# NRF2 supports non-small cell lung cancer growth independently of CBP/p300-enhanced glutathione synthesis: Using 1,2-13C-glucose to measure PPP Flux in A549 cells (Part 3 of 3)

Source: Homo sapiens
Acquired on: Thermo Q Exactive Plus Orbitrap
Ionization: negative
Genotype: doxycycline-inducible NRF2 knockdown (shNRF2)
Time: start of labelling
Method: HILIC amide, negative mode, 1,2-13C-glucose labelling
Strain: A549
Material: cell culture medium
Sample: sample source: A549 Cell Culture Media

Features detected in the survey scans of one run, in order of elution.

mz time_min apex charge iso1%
339.904 4.40 1.6e5 - -
157.970 4.40 1.5e5 - -
169.086 4.40 7.0e4 - -
101.980 4.40 2.7e5 - -
297.280 4.40 1.1e5 - -
248.847 4.40 9.8e4 - -
421.074 4.41 8.9e4 - -
131.034 4.41 7.9e4 - -
410.049 4.41 7.6e4 - -
141.523 4.41 6.8e4 - -
96.975 4.41 2.1e5 - -
163.518 4.41 1.8e5 - -
135.970 4.41 2.4e5 - -
410.083 4.41 2.3e5 - -
364.070 4.41 2.1e5 - -
125.899 4.41 1.3e5 - -
424.582 4.41 7.1e4 - -
212.979 4.42 7.1e5 - -
114.935 4.42 5.6e5 - -
169.876 4.42 1.7e5 - -
175.002 4.42 5.8e5 - -
424.081 4.43 1.8e5 - -
211.170 4.43 8.6e4 - -
167.877 4.43 2.1e5 - -
410.585 4.43 1.4e5 - -
248.962 4.43 1.3e5 - -
184.009 4.43 6.9e4 - -
169.876 4.44 2.1e5 - -
153.007 4.44 2.0e5 - -
363.554 4.44 1.8e5 - -
175.503 4.44 1.5e5 - -
248.986 4.44 1.4e5 - -
61.971 4.44 1.3e5 - -
343.561 4.44 9.5e4 - -
343.046 4.44 7.0e4 - -
142.517 4.44 1.2e6 - -
351.012 4.44 6.2e5 1 19
285.040 4.44 5.3e5 - -
205.012 4.44 4.1e5 2 39
228.370 4.44 1.0e5 - -
372.062 4.44 9.9e4 - -
197.060 4.44 9.5e4 - -
216.003 4.44 8.7e4 - -
383.881 4.45 1.3e5 - -
370.731 4.45 1.2e5 - -
253.997 4.45 8.8e4 - -
241.050 4.45 2.7e5 - -
212.995 4.45 1.4e5 - -
206.500 4.45 1.3e5 - -
286.044 4.45 9.4e4 - -
332.038 4.45 6.9e4 - -
96.968 4.46 5.4e5 - -
197.056 4.46 1.9e5 - -
125.899 4.46 1.9e5 - -
121.024 4.46 9.2e4 - -
61.972 4.46 8.1e4 - -
364.057 4.46 7.8e4 - -
371.392 4.46 2.1e5 - -
116.933 4.47 2.3e5 - -
154.994 4.47 8.1e4 - -
134.893 4.47 6.2e5 - -
116.971 4.47 2.9e5 - -
173.003 4.47 2.4e5 - -
119.946 4.47 2.1e5 - -
130.956 4.47 2.0e5 - -
107.035 4.47 9.4e4 - -
140.963 4.47 9.1e4 - -
303.013 4.47 8.8e4 - -
730.131 4.47 8.5e4 - -
252.978 4.47 8.4e4 - -
220.970 4.47 7.6e4 - -
329.225 4.47 7.5e4 - -
117.927 4.48 8.4e5 - -
132.922 4.48 4.3e5 - -
371.058 4.48 2.0e5 - -
141.070 4.48 1.5e5 - -
62.003 4.48 1.5e5 - -
419.089 4.48 1.4e5 1 30
130.991 4.48 1.4e5 - -
120.016 4.48 1.2e5 - -
248.984 4.48 1.2e5 - -
171.873 4.48 8.5e4 - -
164.079 4.48 8.5e4 - -
156.981 4.48 7.5e4 - -
164.019 4.48 7.5e4 - -
155.107 4.48 7.2e4 - -
342.567 4.49 1.1e5 2 53
96.968 4.49 1.2e6 - -
375.553 4.49 6.4e5 2 37
169.876 4.49 1.7e5 - -
249.100 4.49 1.1e5 - -
284.056 4.49 1.1e5 - -
238.870 4.49 7.5e4 - -
105.045 4.49 7.4e4 - -
240.870 4.49 1.3e5 - -
378.385 4.49 1.2e5 3 81
141.010 4.49 1.1e5 - -
355.557 4.49 1.0e5 - -
183.138 4.49 9.0e4 - -
418.077 4.49 6.9e4 - -
237.871 4.49 6.9e4 - -
381.881 4.50 1.3e5 - -
376.556 4.50 9.3e4 - -
125.899 4.51 1.3e5 - -
366.066 4.51 1.0e5 - -
310.036 4.51 1.6e5 - -
282.958 4.52 7.6e4 - -
356.049 4.52 2.6e5 - -
242.705 4.52 1.8e5 3 55
248.846 4.52 8.8e4 - -
417.072 4.52 2.4e5 - -
376.406 4.52 1.3e5 - -
143.020 4.52 1.3e5 - -
125.899 4.53 1.5e5 - -
416.747 4.53 7.7e4 - -
180.005 4.54 6.8e4 - -
88.987 4.55 2.6e5 - -
364.046 4.55 2.2e5 - -
573.105 4.55 8.5e4 - -
362.399 4.56 2.4e5 - -
125.899 4.56 1.6e5 - -
361.020 4.56 1.3e5 - -
217.011 4.56 1.0e5 - -
376.741 4.56 1.0e5 - -
544.102 4.56 6.9e4 - -
62.003 4.57 1.3e5 - -
141.070 4.57 9.7e4 - -
364.549 4.57 7.5e4 - -
407.081 4.57 1.4e5 - -
125.042 4.58 4.9e5 - -
169.876 4.58 1.7e5 - -
362.733 4.58 1.4e5 - -
106.040 4.58 6.3e5 - -
143.020 4.58 1.1e5 - -
416.413 4.58 9.6e4 - -
141.010 4.58 9.4e4 - -
140.962 4.58 9.1e4 - -
178.972 4.59 2.5e5 - -
107.035 4.59 8.0e4 - -
381.734 4.59 1.1e5 - -
217.011 4.59 1.0e5 - -
169.876 4.60 2.0e5 - -
141.070 4.60 9.2e4 - -
249.100 4.60 8.7e4 - -
60.031 4.60 1.3e5 - -
60.018 4.60 7.8e4 - -
369.726 4.61 7.8e4 - -
141.010 4.61 7.7e4 - -
372.067 4.62 9.2e4 - -
356.550 4.63 1.2e5 - -
61.985 4.64 1.1e5 - -
381.734 4.64 9.8e4 3 84
248.847 4.64 9.2e4 - -
368.058 4.64 7.7e4 - -
116.933 4.64 2.6e5 - -
376.045 4.64 7.0e5 1 13
250.361 4.64 6.0e5 3 68
244.691 4.64 9.6e4 - -
366.057 4.65 6.4e5 2 26
384.730 4.65 7.5e4 - -
209.040 4.65 9.6e4 - -
216.928 4.65 7.8e4 - -
225.186 4.65 7.5e4 - -
237.030 4.66 4.1e5 3 53
62.003 4.66 1.2e5 - -
222.366 4.66 7.8e4 - -
321.064 4.66 1.3e5 - -
295.018 4.66 9.1e4 - -
387.036 4.66 7.5e4 2 55
255.079 4.67 8.1e4 - -
228.370 4.67 3.0e5 - -
269.026 4.67 9.6e4 3 62
143.020 4.67 8.7e4 - -
267.233 4.67 6.9e4 - -
136.050 4.68 1.2e5 - -
134.035 4.68 7.1e4 - -
260.976 4.68 7.1e4 - -
100.003 4.68 1.0e5 - -
199.043 4.68 7.9e4 - -
169.876 4.68 1.9e5 - -
282.298 4.68 1.2e5 - -
202.025 4.68 7.3e4 - -
384.396 4.69 1.2e5 - -
213.707 4.69 1.1e5 3 52
120.020 4.69 9.4e5 - -
184.380 4.69 2.0e5 - -
244.357 4.69 1.8e5 - -
125.899 4.69 1.6e5 - -
277.074 4.69 1.2e5 - -
358.944 4.69 8.1e4 - -
376.734 4.70 6.8e5 3 69
376.547 4.70 3.1e5 - -
311.020 4.70 3.0e5 1 24
565.605 4.70 2.1e5 - -
228.704 4.70 2.0e5 - -
343.059 4.70 1.8e5 - -
141.021 4.70 8.3e4 - -
189.040 4.70 7.9e4 - -
384.061 4.71 1.9e5 - -
143.020 4.71 1.0e5 - -
276.941 4.71 1.4e5 - -
566.106 4.72 1.4e5 - -
373.061 4.72 9.8e4 - -
141.070 4.72 7.4e4 - -
78.958 4.73 4.7e5 - -
174.933 4.73 8.8e4 - -
249.100 4.73 7.9e4 - -
141.010 4.73 7.4e4 - -
236.953 4.73 9.9e5 - -
116.933 4.73 2.6e5 - -
125.899 4.73 1.8e5 - -
505.088 4.73 8.2e4 3 54
197.048 4.73 7.3e4 - -
106.040 4.74 1.2e6 - -
284.268 4.74 1.1e5 - -
252.924 4.74 8.7e4 - -
120.055 4.74 7.6e4 - -
174.946 4.75 5.3e5 - -
248.846 4.75 9.7e4 - -
116.886 4.75 9.6e4 - -
158.988 4.76 7.7e4 - -
372.559 4.77 1.3e5 - -
217.011 4.78 1.3e5 - -
416.747 4.78 7.5e4 - -
198.983 4.79 1.2e5 - -
124.990 4.79 6.9e4 - -
120.021 4.79 6.4e5 - -
196.902 4.79 3.4e5 - -
125.899 4.79 1.9e5 - -
115.919 4.79 1.4e5 - -
271.547 4.79 9.4e4 - -
135.944 4.79 6.9e5 - -
95.951 4.79 6.2e5 - -
114.933 4.79 6.2e5 - -
376.390 4.79 8.0e4 - -
378.814 4.79 7.8e4 - -
99.924 4.80 1.6e5 - -
143.914 4.80 1.0e5 - -
249.100 4.80 8.5e4 - -
392.908 4.80 7.9e4 - -
192.911 4.80 4.1e5 - -
273.883 4.80 3.6e5 - -
350.860 4.80 2.6e5 - -
133.013 4.80 2.3e5 - -
283.538 4.80 9.6e4 - -
136.891 4.80 9.5e4 - -
382.820 4.80 8.8e4 - -
155.007 4.80 8.4e4 - -
141.070 4.80 7.9e4 - -
155.063 4.80 7.0e4 - -
112.954 4.81 5.2e5 - -
72.992 4.81 1.5e5 - -
382.400 4.81 1.2e5 - -
121.040 4.81 9.1e4 - -
279.997 4.81 8.4e4 - -
125.899 4.81 1.8e5 - -
567.100 4.81 1.2e5 - -
385.058 4.82 1.4e5 - -
288.542 4.82 1.3e5 - -
292.915 4.82 6.9e4 - -
377.730 4.82 6.7e5 - -
384.389 4.82 5.9e5 - -
142.015 4.82 4.8e5 - -
282.544 4.82 4.5e5 - -
282.795 4.82 4.2e5 - -
288.291 4.82 2.4e5 - -
169.876 4.82 2.1e5 - -
274.880 4.82 1.8e5 - -
325.184 4.82 1.2e5 - -
210.900 4.82 1.0e5 - -
283.788 4.82 7.8e4 - -
178.842 4.82 7.0e4 - -
288.040 4.83 3.0e5 - -
254.959 4.83 2.2e5 - -
382.066 4.83 1.4e5 - -
410.585 4.83 8.5e4 - -
577.088 4.83 7.0e4 2 91
352.928 4.83 7.5e4 - -
384.723 4.84 3.5e5 - -
270.889 4.84 8.8e4 - -
566.598 4.85 2.1e5 - -
392.051 4.85 7.8e4 - -
125.899 4.85 1.7e5 - -
283.046 4.86 1.4e5 - -
379.065 4.87 9.7e4 - -
109.039 4.87 3.6e5 - -
119.024 4.87 8.6e4 - -
314.930 4.88 2.8e5 - -
283.788 4.88 8.3e4 - -
248.846 4.88 7.8e4 - -
511.096 4.88 7.0e4 - -
184.937 4.88 9.8e4 - -
284.919 4.89 1.0e5 - -
566.096 4.89 3.0e5 - -
382.820 4.89 9.5e4 - -
134.035 4.90 9.3e4 - -
122.035 4.90 7.8e4 - -
135.944 4.90 7.3e5 - -
118.926 4.90 3.4e5 - -
169.876 4.90 1.6e5 - -
237.951 4.90 1.5e5 - -
125.899 4.90 1.9e5 - -
385.392 4.90 7.1e4 - -
141.070 4.90 6.9e4 - -
391.717 4.91 1.4e5 - -
510.763 4.91 9.8e4 - -
273.891 4.91 8.7e4 - -
95.980 4.93 6.9e4 - -
293.536 4.93 7.4e4 - -
118.932 4.95 1.4e5 - -
132.867 4.95 8.2e4 - -
155.063 4.95 7.5e4 - -
116.968 4.95 9.7e4 - -
116.933 4.95 3.4e5 - -
378.065 4.95 1.7e5 - -
125.899 4.95 1.7e5 - -
249.100 4.95 8.6e4 - -
389.712 4.95 8.0e4 - -
407.416 4.95 7.7e4 - -
131.034 4.95 7.6e4 - -
392.051 4.95 7.0e4 - -
331.034 4.95 6.9e4 - -
132.056 4.96 1.0e5 - -
336.899 4.96 8.4e4 - -
155.007 4.96 7.7e4 - -
109.039 4.96 3.0e5 - -
124.050 4.96 1.3e5 - -
116.923 4.96 8.6e4 - -
135.944 4.97 7.7e5 - -
125.899 4.97 1.6e5 - -
271.547 4.97 8.0e4 - -
286.912 4.98 3.0e5 - -
141.055 5.00 7.3e4 - -
248.846 5.01 8.4e4 - -
368.871 5.01 7.4e4 - -
120.056 5.01 1.1e5 - -
125.899 5.02 1.5e5 - -
116.968 5.02 8.4e4 - -
200.022 5.03 8.8e4 - -
210.931 5.04 4.5e5 - -
118.926 5.04 3.8e5 - -
310.902 5.04 3.1e5 - -
173.003 5.04 1.8e5 - -
385.058 5.04 1.4e5 - -
103.002 5.04 1.4e5 - -
295.920 5.04 8.6e4 - -
249.100 5.04 8.5e4 - -
155.007 5.04 8.4e4 - -
107.043 5.05 1.0e5 - -
233.924 5.05 1.3e5 - -
132.056 5.05 1.3e5 - -
161.913 5.05 7.5e4 - -
136.990 5.06 3.8e5 - -
169.876 5.06 1.8e5 - -
95.980 5.06 7.0e4 - -
316.982 5.07 1.0e5 - -
135.944 5.07 8.0e5 - -
60.031 5.07 1.5e5 - -
155.063 5.07 7.7e4 - -
86.023 5.08 7.1e4 - -
155.008 5.09 7.9e4 - -
135.944 5.10 7.7e5 - -
120.021 5.10 2.5e5 - -
388.561 5.10 1.1e5 2 65
130.040 5.11 8.3e4 - -
371.059 5.11 8.1e4 3 61
248.847 5.12 7.1e4 - -
137.939 5.13 3.5e5 - -
337.906 5.13 3.7e5 - -
303.013 5.13 1.1e5 - -
209.934 5.13 1.0e5 - -
208.934 5.13 1.1e6 - -
123.901 5.13 5.7e5 - -
250.981 5.13 2.1e5 - -
125.899 5.13 1.8e5 - -
391.908 5.13 1.8e5 - -
217.011 5.13 1.4e5 - -
511.425 5.13 1.3e5 - -
370.869 5.13 1.0e5 - -
228.370 5.13 1.0e5 - -
116.923 5.13 8.0e4 - -
292.891 5.14 1.8e5 - -
169.086 5.14 6.8e4 - -
334.938 5.15 9.0e4 - -
155.063 5.15 8.0e4 - -
376.734 5.16 9.6e4 - -
155.007 5.16 7.5e4 - -
63.991 5.18 1.3e5 - -
62.984 5.18 8.5e4 - -
135.944 5.18 8.8e5 1 5
383.066 5.18 2.6e5 - -
135.970 5.18 2.1e5 - -
154.994 5.18 1.2e5 - -
224.877 5.18 1.1e5 - -
252.978 5.18 9.3e4 - -
297.153 5.18 8.6e4 - -
351.860 5.18 7.1e4 - -
288.909 5.19 1.2e5 - -
76.969 5.19 1.1e5 - -
234.921 5.19 9.6e4 - -
